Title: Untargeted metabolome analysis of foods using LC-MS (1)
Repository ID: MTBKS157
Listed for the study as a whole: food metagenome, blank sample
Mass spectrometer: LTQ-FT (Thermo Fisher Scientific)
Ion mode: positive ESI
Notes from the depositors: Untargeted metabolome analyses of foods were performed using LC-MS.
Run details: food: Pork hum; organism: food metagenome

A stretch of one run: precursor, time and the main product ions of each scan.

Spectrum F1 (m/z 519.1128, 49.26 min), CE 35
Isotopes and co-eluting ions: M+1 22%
strong (above 50% of base peak): 271.087
medium (15-50%): 272.109
weak (below 15%): 433.063	434.129	501.120

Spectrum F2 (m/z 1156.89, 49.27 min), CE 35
strong (above 50% of base peak): 1057.534	1124.082
medium (15-50%): 773.554	783.231	793.781	903.818	930.337	1033.231	1045.412	1119.756

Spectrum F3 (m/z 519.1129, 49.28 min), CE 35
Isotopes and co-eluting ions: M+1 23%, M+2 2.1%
strong (above 50% of base peak): 271.061
medium (15-50%): 272.087
weak (below 15%): 433.035	434.083	501.128

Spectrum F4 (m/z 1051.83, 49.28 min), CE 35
strong (above 50% of base peak): 1029.079
medium (15-50%): 610.268	725.649	738.256	743.366	769.535	887.296	936.774	939.796	1036.967

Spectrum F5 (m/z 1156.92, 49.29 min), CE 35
strong (above 50% of base peak): 1132.872	1134.855
medium (15-50%): 521.426	625.587	674.525	794.354	1001.232	1034.547	1094.696	1106.100

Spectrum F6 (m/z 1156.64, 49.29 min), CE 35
strong (above 50% of base peak): 1028.957	1090.302	1133.492	1138.390	1140.971	1144.498
medium (15-50%): 412.359	537.221	879.559	936.734

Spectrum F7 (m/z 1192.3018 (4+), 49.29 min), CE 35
strong (above 50% of base peak): 1936.671	1979.188	1984.769	1990.111
medium (15-50%): 1920.252	1947.130	1999.760
weak (below 15%): 1172.382	1361.354	1967.434

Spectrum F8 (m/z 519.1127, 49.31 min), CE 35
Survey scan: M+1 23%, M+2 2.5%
strong (above 50% of base peak): 271.080
medium (15-50%): 272.101
weak (below 15%): 433.034	434.054	501.078

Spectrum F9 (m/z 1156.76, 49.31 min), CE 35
strong (above 50% of base peak): 810.444	1076.825	1111.830	1118.646	1123.940	1138.613
medium (15-50%): 912.754	989.178	1072.326	1079.735

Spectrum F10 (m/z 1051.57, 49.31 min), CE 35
strong (above 50% of base peak): 521.556	526.376	801.688	866.721	949.604	1023.952	1027.563	1033.777
medium (15-50%): 647.186	836.871

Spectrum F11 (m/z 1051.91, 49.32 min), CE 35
strong (above 50% of base peak): 921.759	985.269	1029.386	1031.951	1034.916	1035.759
medium (15-50%): 567.882	595.502	961.212	1034.018

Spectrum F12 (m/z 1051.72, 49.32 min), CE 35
strong (above 50% of base peak): 572.987	630.438	750.873	823.490	833.245	879.611	928.989	937.550	1034.400	1035.736

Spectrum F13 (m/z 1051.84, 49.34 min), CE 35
strong (above 50% of base peak): 984.200	1009.219
medium (15-50%): 737.706	773.445	879.041	1018.799	1034.838	1037.188	1043.836
weak (below 15%): 890.600

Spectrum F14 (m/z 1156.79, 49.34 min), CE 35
strong (above 50% of base peak): 868.335	904.326	912.656	1141.234
medium (15-50%): 725.455	877.484	899.837	915.547	1091.013	1138.567

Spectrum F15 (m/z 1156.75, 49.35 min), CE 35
strong (above 50% of base peak): 823.719	983.593	1084.601	1092.378	1139.907
medium (15-50%): 817.604	822.449	1090.327	1107.940	1129.915

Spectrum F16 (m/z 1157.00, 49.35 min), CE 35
strong (above 50% of base peak): 1138.907	1141.270
medium (15-50%): 632.997	864.435	944.712	1045.585	1112.516	1117.977	1132.530	1139.789

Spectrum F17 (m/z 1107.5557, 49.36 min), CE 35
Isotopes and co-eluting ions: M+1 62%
strong (above 50% of base peak): 833.931	1022.032	1078.994
medium (15-50%): 305.940	737.245	838.442	862.223	868.536	1067.271	1089.400

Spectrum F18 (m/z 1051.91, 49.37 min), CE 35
strong (above 50% of base peak): 647.092	824.249	836.654	878.988	937.996	1024.209	1035.787
medium (15-50%): 666.650	905.684	939.805

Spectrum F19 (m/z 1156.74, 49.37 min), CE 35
strong (above 50% of base peak): 1129.158
medium (15-50%): 602.028	1092.123	1097.243	1100.854
weak (below 15%): 609.455	732.604	934.750	1050.498	1075.651

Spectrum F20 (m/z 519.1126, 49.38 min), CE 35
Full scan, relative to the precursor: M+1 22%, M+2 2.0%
strong (above 50% of base peak): 271.109	272.092	273.074
medium (15-50%): 435.153
weak (below 15%): 372.320	433.323	434.096	503.149	508.856

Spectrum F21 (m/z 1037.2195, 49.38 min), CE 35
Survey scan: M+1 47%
strong (above 50% of base peak): 709.580	920.861	930.756	971.656	1001.957	1003.408	1015.314
medium (15-50%): 796.750	824.592	873.694

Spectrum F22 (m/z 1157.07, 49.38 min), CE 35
strong (above 50% of base peak): 958.078	1131.576
medium (15-50%): 501.531	1058.045	1079.220	1132.295
weak (below 15%): 908.751	930.362	998.014	1138.402

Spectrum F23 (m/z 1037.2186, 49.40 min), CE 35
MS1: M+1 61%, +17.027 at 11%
strong (above 50% of base peak): 1008.673
medium (15-50%): 923.748	1000.902	1019.037
weak (below 15%): 508.983	574.279	575.776	704.480	764.372	789.259

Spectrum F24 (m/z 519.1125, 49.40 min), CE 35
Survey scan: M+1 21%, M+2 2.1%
strong (above 50% of base peak): 271.083	272.106	273.082
medium (15-50%): 435.075
weak (below 15%): 400.244	409.088	433.055	434.057	503.333	508.741

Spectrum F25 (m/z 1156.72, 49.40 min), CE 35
strong (above 50% of base peak): 1088.904	1115.138
medium (15-50%): 548.449	865.977	1007.640	1038.885	1056.155	1113.157
weak (below 15%): 603.100	806.637

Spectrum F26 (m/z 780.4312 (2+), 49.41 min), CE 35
strong (above 50% of base peak): 743.500	817.470
medium (15-50%): 634.878	669.681	678.466	762.595	799.480	1140.731	1268.721
weak (below 15%): 1250.660

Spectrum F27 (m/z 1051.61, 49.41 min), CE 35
strong (above 50% of base peak): 607.589	675.538	835.429	896.391	1033.641
medium (15-50%): 703.487	746.638	877.735	919.756
weak (below 15%): 1034.798

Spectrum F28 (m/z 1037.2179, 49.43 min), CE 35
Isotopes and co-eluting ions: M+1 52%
strong (above 50% of base peak): 571.818	655.104	663.338	694.483	873.443	1008.865	1019.856
medium (15-50%): 891.443	924.571	1009.617

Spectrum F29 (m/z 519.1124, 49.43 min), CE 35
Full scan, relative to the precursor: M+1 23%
strong (above 50% of base peak): 271.154	272.154	273.091
medium (15-50%): 435.125
weak (below 15%): 205.107	433.172	434.101	477.107	503.284	508.674

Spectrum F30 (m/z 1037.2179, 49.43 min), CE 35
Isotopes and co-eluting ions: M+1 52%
strong (above 50% of base peak): 455.522	622.635	633.799	758.594	835.474
medium (15-50%): 470.060	609.655	674.363	790.906	1025.063
